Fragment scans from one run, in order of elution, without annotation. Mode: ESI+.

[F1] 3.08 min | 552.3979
20-100%: 183.1535 211.1453 229.1555 324.2336
0-20%: 110.0673 116.0647 212.1431 230.1569 298.1727 306.2113 370.1689 422.2737 439.2991 440.2995

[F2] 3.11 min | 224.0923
20-100%: 179.0598 180.0627 207.0561
0-20%: 152.0475 181.0790 197.0741

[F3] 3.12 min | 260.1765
20-100%: 120.0397 147.0673 158.0604 159.0689 173.0770 175.0638 176.0666 186.0922 242.1604 258.1582
0-20%: 146.0601 174.0813 188.0625 244.1245

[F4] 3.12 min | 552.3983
20-100%: 183.1498 211.1464 229.1572 230.1604
0-20%: 96.0789 212.1433 243.1197 277.0862 284.1438 307.2175 324.2358 325.2191 377.1676 421.2792

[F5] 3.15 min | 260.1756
20-100%: 104.0496 144.0791 146.0645 147.0701 158.0562 159.0661 160.0739 162.0507 175.0620 176.0702 191.0818 200.1113
0-20%: 172.0629 189.0782

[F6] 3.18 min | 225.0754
20-100%: 179.0605 180.0624 207.0556
0-20%: 120.0468 149.0996 150.0350 152.0480 153.0401 170.0549 171.0539 178.0399 181.0663 197.0751

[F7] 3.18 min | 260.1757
20-100%: 159.0679 175.0617 176.0667
0-20%: 104.0535 144.0836 147.0752 161.0752 168.0824 184.0748 186.0878 189.0779 214.1162 228.1326 251.0953

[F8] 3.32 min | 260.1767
20-100%: 147.0670 159.0694 160.0735 162.0574 172.0749 175.0606 188.0706
0-20%: 144.0452 146.0610 173.0853 174.0562 177.0744 186.0840 189.0748

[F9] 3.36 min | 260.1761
20-100%: 146.0629 175.0633 176.0632 186.0926
0-20%: 130.0591 135.0711 147.0703 158.0643 159.0699 162.0529 172.0759 177.0699 183.0615 200.1065

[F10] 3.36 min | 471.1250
20-100%: 247.0496
0-20%: 177.0831 207.0547 211.1420 230.1201 244.0351 244.1576 248.0529 249.1094 258.1536 265.0671 276.1747 339.2414 437.0183

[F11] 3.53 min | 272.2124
20-100%: 159.0696 162.0556 172.0737 184.0756 185.0748 188.0714 270.1847
0-20%: 158.0961 174.0849 175.0639 186.0917 198.0875 222.1268 255.1210

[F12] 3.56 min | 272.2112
20-100%: 159.0666 172.0757 175.0609 184.0769 185.0790 270.1837
0-20%: 89.0348 147.0675 160.0712 171.0622 173.0794 174.0630 202.0997 226.1059

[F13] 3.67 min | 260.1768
20-100%: 146.0599 147.0655 159.0692 162.0550 175.0636 188.0692 198.0860
0-20%: 144.0455 172.0764 176.0668 184.0764 186.0860 187.0658 199.0993

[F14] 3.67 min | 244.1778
20-100%: 146.0644 159.0681 172.0789
0-20%: 133.0565 156.0830 161.0834 173.0842 175.0640 184.0720 185.0823 186.0637 202.0781 214.0883 242.1517

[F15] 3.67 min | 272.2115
20-100%: 159.0665 172.0777 184.0762 185.0815 186.0847 270.1873
0-20%: 159.1960 160.0751 168.0790 174.0650 175.0618 198.0965 214.1256 257.8466

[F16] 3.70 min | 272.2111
20-100%: 159.0698 172.0742 184.0760 185.0819 186.0865 270.1843
0-20%: 144.0455 148.0742 151.1066 160.0759 168.0826 175.0674 188.0734 199.0757

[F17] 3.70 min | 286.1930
20-100%: 158.0582 159.0691 162.0544 172.0723 180.0815 184.0748 185.0853 186.0690 188.0750 198.0956 202.1179 232.9816 270.1856 271.1874

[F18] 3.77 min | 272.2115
20-100%: 159.0680 172.0762 175.0633 184.0736 185.0800 270.1845
0-20%: 103.0481 147.0595 160.0770 167.0673 173.0794 186.0874 188.0686 213.0726

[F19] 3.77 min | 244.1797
20-100%: 159.0679 160.0735 172.0777 175.0654
0-20%: 130.0589 146.0564 147.0640 158.0558 166.0638 168.0740 176.0691 184.0761 187.0585 242.1506

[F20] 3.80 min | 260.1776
20-100%: 147.0696 159.0677 162.0547 172.0754 175.0634 186.0903
0-20%: 146.0595 158.0604 160.0672 176.0642 188.0715 198.0910 200.1050 258.1567

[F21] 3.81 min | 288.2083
20-100%: 159.0711 270.1866 271.1892 286.1793
0-20%: 146.0566 160.0710 162.0569 172.0755 175.0607 184.0769 186.0730 196.0731 198.0915 212.1039

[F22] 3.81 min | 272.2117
20-100%: 159.0708 160.0734 172.0745 175.0656 184.0762 185.0803 270.1862
0-20%: 146.0567 162.0593 173.0842 186.0927 198.0930 200.1006 227.1518

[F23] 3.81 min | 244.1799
20-100%: 130.0665 159.0698 175.0568
0-20%: 120.0469 147.0702 160.0738 160.1947 183.0703 184.0779 185.0765 188.0714 198.0876 211.0680 231.1172

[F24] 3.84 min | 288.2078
20-100%: 159.0706 175.0607 184.0746 198.0902 270.1862 286.1816
0-20%: 158.0581 160.0746 161.0753 172.0795 176.0694 212.1085 226.1225 271.1912

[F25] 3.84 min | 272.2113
20-100%: 159.0698 160.0699 172.0756 175.0629 184.0759 185.0830 270.1870
0-20%: 147.0675 158.0574 167.0676 168.0791 174.0849 186.0905 198.0893

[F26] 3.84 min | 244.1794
20-100%: 159.0660 175.0628 188.0714
0-20%: 130.0592 131.0715 146.0617 147.0675 160.0701 162.0962 172.0798 173.0843 174.0543 184.0773 242.1572

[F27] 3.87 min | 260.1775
20-100%: 159.0692 162.0561 175.0638 186.0902 188.0714
0-20%: 146.0628 147.0689 158.0617 160.0690 172.0766 176.0669 184.0757 198.0929 258.1549

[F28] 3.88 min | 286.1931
20-100%: 158.0582 159.0698 160.0774 172.0744 173.0765 174.0535 175.0653 184.0782 185.0794 186.0583 188.0696 198.0943 240.1405 270.1984

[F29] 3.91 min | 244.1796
20-100%: 159.0681 172.0757
0-20%: 130.0643 160.0694 173.0813 184.0744 185.0815 242.1549

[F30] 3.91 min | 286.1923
20-100%: 146.0571 147.0665 159.0677 160.0751 172.0763 173.0823 175.0651 176.0721 177.0749 183.0708 184.0747 185.0848 198.0913 284.2020

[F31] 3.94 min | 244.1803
20-100%: 159.0678 172.0767
0-20%: 130.0646 160.0701 173.0801 186.0569

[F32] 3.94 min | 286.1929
20-100%: 159.0677 160.0724 172.0740 175.0622 184.0765 185.0855 186.0658 198.0907 212.1047
0-20%: 145.0572 183.0619 188.0767 189.0757 226.1297

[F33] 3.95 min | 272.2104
20-100%: 159.0663 172.0795 175.0609 184.0765 185.0811 270.1875
0-20%: 130.0594 158.0593 160.0738 162.0525 173.0806 186.0866 188.0696 198.0897

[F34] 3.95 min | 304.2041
20-100%: 159.0677 176.0684 286.1816
0-20%: 130.0667 146.0618 158.0563 175.0652 183.0706 184.0774 185.0855 198.0879 202.0869 212.1042 287.1904

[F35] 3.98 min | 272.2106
20-100%: 159.0683 172.0764 175.0640 184.0746 185.0819 186.0853 270.1859
0-20%: 130.0665 158.0626 160.0722 168.0777 173.0782 189.0838 198.0916

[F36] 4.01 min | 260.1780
20-100%: 159.0685 162.0560 172.0760 175.0631 186.0904 188.0701
0-20%: 130.0650 144.0455 146.0598 147.0677 158.0608 160.0727 176.0680 187.0949

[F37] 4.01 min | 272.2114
20-100%: 159.0682 160.0740 172.0758 175.0612 184.0750 185.0830 270.1860
0-20%: 168.0811 173.0812 174.0593 176.0665 186.0863 188.0694 198.0915

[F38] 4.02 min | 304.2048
20-100%: 159.0689 175.0623 176.0692 286.1790
0-20%: 147.0595 158.0590 160.0735 185.1061 198.0924 202.0631 275.2430 284.1993 285.1613 287.1828

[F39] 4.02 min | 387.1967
20-100%: 105.0685 121.0635
0-20%: 93.0727 103.0545 104.9304 119.0543 163.0874 197.1105 246.1302 296.2827 364.1479

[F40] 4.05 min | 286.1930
20-100%: 146.0629 159.0671 172.0766 174.0501 175.0639 184.0744 186.0581 188.0688 196.0719 198.0895 199.0925 240.1371 284.1978
0-20%: 187.0574

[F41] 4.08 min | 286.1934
20-100%: 159.0679 162.0552 172.0713 175.0630 183.0664 184.0764 186.0637 188.0708 198.0947 199.1025 212.1029
0-20%: 147.0679 185.0829 284.1994

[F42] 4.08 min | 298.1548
20-100%: 130.0668 159.0701 170.0637 172.0797 173.0780 179.0569 183.0621 184.0725 198.0916 212.1162 217.1118 228.1333 282.1820 296.1992

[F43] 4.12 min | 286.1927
20-100%: 146.0603 147.0646 159.0652 162.0573 172.0747 175.0651 184.0764 185.0791 188.0721 198.0900
0-20%: 132.0439 158.0592 200.1136 284.1964

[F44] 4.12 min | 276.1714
20-100%: 159.0694 175.0624 274.1820
0-20%: 147.0680 160.0679 162.0562 172.0762 176.0618 186.0924 188.0714 189.0744 202.0836 273.2008

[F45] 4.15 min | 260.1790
20-100%: 147.0684 175.0646 188.0716
0-20%: 146.0609 176.0672 189.0759

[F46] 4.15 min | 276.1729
20-100%: 175.0632 274.1806
0-20%: 146.0622 147.0676 159.0662 176.0647 186.0916 188.0740 189.0691 202.0845 214.1254 273.2022

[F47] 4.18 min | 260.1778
20-100%: 175.0642 188.0718
0-20%: 146.0606 147.0690 176.0667 189.0762 258.1815

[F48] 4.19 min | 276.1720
20-100%: 159.0677 175.0649 274.1817
0-20%: 146.0616 147.0702 160.0749 162.0545 176.0683 177.0793 188.0730 189.0779 202.0849 273.2063

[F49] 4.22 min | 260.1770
20-100%: 147.0672 175.0627 176.0666 188.0718 258.1812
0-20%: 146.0602 159.0657 172.0766 186.0570 189.0775

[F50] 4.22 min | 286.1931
20-100%: 158.0596 159.0701 160.0737 162.0538 172.0760 175.0623 183.0665 184.0751 185.0826 186.0606 188.0747 198.0919 199.0941 284.2001

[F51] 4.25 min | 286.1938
20-100%: 158.0596 159.0670 160.0746 172.0770 174.0560 175.0632 183.0696 184.0761 185.0836 186.0632 198.0910 212.1052
0-20%: 162.0544 188.0705

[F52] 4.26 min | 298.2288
20-100%: 159.0669 160.0687 172.0756 173.0795 296.1992
0-20%: 120.0469 145.0544 146.0567 158.0561 185.0889 196.0833 198.0879 226.1252 282.1922

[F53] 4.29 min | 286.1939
20-100%: 158.0592 159.0696 162.0574 172.0775 175.0632 183.0701 184.0758 185.0818 186.0664 198.0922
0-20%: 146.0601 188.0721 212.1086 240.1412

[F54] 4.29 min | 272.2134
20-100%: 159.0691 172.0771 184.0761 185.0833 270.1874
0-20%: 146.0579 158.0601 160.0715 168.0823 173.0822 175.0647 186.0916 188.0735 198.0912

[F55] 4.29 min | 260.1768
20-100%: 147.0689 175.0636 186.0554 188.0688 258.1513
0-20%: 130.0703 146.0598 176.0665 187.0595 189.0761 200.0779 202.0862

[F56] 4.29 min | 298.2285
20-100%: 159.0651 160.0729 172.0787 296.1999
0-20%: 116.0513 146.0553 152.1663 158.0550 173.0857 184.0722 186.0834 198.0923 200.0753 234.7362

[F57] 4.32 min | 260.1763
20-100%: 175.0650 186.0560 188.0718 258.1499
0-20%: 133.0506 146.0608 147.0681 174.0547 176.0687 187.0567 189.0805 200.0685 201.0800 202.0829

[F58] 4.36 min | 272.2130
20-100%: 159.0693 172.0766 184.0770 185.0830 270.1869
0-20%: 160.0725 168.0817 173.0815 175.0644 186.0896 198.0899

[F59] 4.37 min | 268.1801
20-100%: 159.0683 184.0761 185.0827
0-20%: 168.0798 172.0757 186.0893 198.0914

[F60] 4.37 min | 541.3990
20-100%: 270.1849 271.1899 272.2004
0-20%: 273.2032 286.1789

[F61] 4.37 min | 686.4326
20-100%: 270.1875 271.1908 272.2019 273.2004
0-20%: 147.9347 274.1764 275.1865 433.2034 437.1873 588.1420

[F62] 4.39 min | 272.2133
20-100%: 159.0689 172.0767 184.0767 185.0825 270.1868
0-20%: 160.0729 168.0821 173.0816 175.0627 186.0891 188.0707 198.0902

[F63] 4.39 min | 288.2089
20-100%: 159.0682 162.0555 172.0768 175.0624 184.0758 186.0849 198.0916 286.1814
0-20%: 158.0610 160.0723 183.0680 185.0820 188.0716 212.1090

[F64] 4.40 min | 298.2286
20-100%: 146.0568 159.0683 172.0770 173.0822 184.0779 211.0959 296.2067
0-20%: 109.0935 158.0562 174.0491 175.0661 176.0669 198.0740 212.1066

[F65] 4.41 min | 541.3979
20-100%: 270.1846 272.2010
0-20%: 271.1887 273.2009 286.1786 288.1986

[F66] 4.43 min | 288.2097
20-100%: 159.0686 162.0559 172.0763 175.0624 184.0751 186.0869 198.0922 286.1817
0-20%: 158.0607 160.0737 176.0679 183.0688 185.0824 199.0953

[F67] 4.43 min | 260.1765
20-100%: 175.0635 176.0654 186.0564 188.0711
0-20%: 106.0656 130.0621 146.0572 147.0681 162.0520 172.0722 189.0708 200.0670 214.0880 258.1451

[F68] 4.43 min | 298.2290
20-100%: 159.0682 172.0759 184.0730 198.0913
0-20%: 130.0663 144.0493 158.0639 160.0741 162.0554 173.0822 185.0817 207.1139 216.0915 296.2036

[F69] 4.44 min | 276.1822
20-100%: 175.0628 274.1812
0-20%: 146.0604 147.0658 176.0650 188.0721 273.2035

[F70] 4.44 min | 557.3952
20-100%: 270.1866 272.2028 286.1793 288.1915
0-20%: 171.0703 186.0835 227.8630 242.1269 271.1835 273.2012 274.1758 276.0368 287.1839 289.1968

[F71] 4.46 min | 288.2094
20-100%: 159.0680 162.0556 172.0765 175.0629 184.0747 198.0907 286.1818
0-20%: 146.0582 158.0612 176.0682 183.0680 185.0815 186.0830 188.0701

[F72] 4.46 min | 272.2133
20-100%: 159.0686 172.0764 175.0635 184.0761 185.0828 270.1865
0-20%: 160.0730 168.0809 173.0821 176.0680 186.0885 188.0700 198.0930

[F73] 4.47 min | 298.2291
20-100%: 159.0677 160.0727 172.0778 173.0806 186.0913 296.1990
0-20%: 146.0566 162.0581 175.0587 183.0670 184.0770 185.0765 199.0965 210.0924

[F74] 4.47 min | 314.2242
20-100%: 146.0583 156.0431 158.0603 159.0672 162.0582 172.0775 175.0655 183.0701 184.0710 188.0760 196.0741 203.0975 226.9404 296.1991

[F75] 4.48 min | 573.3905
20-100%: 286.1798 288.1956
0-20%: 159.0672 270.1804 271.1766 287.1800 300.2192

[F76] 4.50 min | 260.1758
20-100%: 147.0665 175.0631
0-20%: 117.0562 130.0645 146.0665 172.0729 174.0615 176.0679 186.0589 188.0688 189.0757 202.0912 214.0329 258.1479

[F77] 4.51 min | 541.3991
20-100%: 270.1863 271.1906 272.2025
0-20%: 185.0826 273.2063

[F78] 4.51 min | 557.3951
20-100%: 270.1848 272.2017 284.2010 286.1809 288.1950
0-20%: 271.1902 273.2115 277.1722 285.2037 287.1859 289.1977

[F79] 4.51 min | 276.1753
20-100%: 160.0714 175.0621 273.2039 274.1929
0-20%: 130.0652 131.0719 147.0665 159.0687 161.0781 172.0770 173.0798 176.0707 188.0704 202.0897

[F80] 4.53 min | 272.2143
20-100%: 159.0692 172.0769 184.0771 185.0828 270.1866
0-20%: 160.0737 168.0810 173.0815 186.0887 198.0911

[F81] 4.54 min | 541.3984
20-100%: 270.1863 272.2020
0-20%: 271.1910 273.2031

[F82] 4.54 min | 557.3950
20-100%: 270.1872 272.2036 286.1861 288.1958
0-20%: 159.0678 271.1876 273.2045 284.2013 285.2024 287.1885 289.1967

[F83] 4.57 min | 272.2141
20-100%: 159.0692 172.0770
0-20%: 160.0730 173.0819 184.0757 185.0826 186.0871 270.1870

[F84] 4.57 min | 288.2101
20-100%: 159.0687 162.0553 172.0762 175.0623 186.0873 286.1832
0-20%: 146.0603 147.0673 158.0601 160.0719 173.0811 176.0690 187.0910 188.0695

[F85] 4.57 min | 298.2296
20-100%: 159.0685 160.0755 172.0768 173.0818 296.2029
0-20%: 130.0604 158.0580 162.0587 184.0720 185.0810 186.0889 196.0744 198.0868 210.0935

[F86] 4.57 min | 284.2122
20-100%: 146.0596 159.0698 175.0641 184.0748 186.0565 188.0691
0-20%: 158.0642 172.0776 174.0562 185.0815 189.0708 198.0911 200.0744 216.0983

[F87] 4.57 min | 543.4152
20-100%: 270.1846 272.2012 273.2026
0-20%: 162.0882 271.1771 274.1845 284.2196 288.2037 289.1950 370.2682 372.1594 395.2804 500.2480

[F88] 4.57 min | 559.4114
20-100%: 270.1849 272.2000 273.2025 288.1974 289.2010
0-20%: 274.1780 290.2039

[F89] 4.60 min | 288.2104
20-100%: 159.0688 162.0560 172.0766 175.0641 186.0862 188.0726 286.1857
0-20%: 146.0615 147.0675 158.0608 160.0715 173.0822 174.0581 176.0677

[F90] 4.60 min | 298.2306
20-100%: 159.0693 172.0767 173.0823
0-20%: 158.0605 160.0730 183.0714 184.0756 185.0809 186.0923 198.0921 200.1045 210.0907 296.2010

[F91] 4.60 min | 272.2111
20-100%: 159.0693 172.0764 175.0644 184.0745 185.0813 186.0618 188.0692 270.1841
0-20%: 146.0576 160.0715 168.0743 173.0809 176.0728 198.0836

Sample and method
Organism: Pseudomonas aeruginosa
Instrument: microTOF LC
Extract: ethyl acetate/methanol
Strain: PA14
Genotype: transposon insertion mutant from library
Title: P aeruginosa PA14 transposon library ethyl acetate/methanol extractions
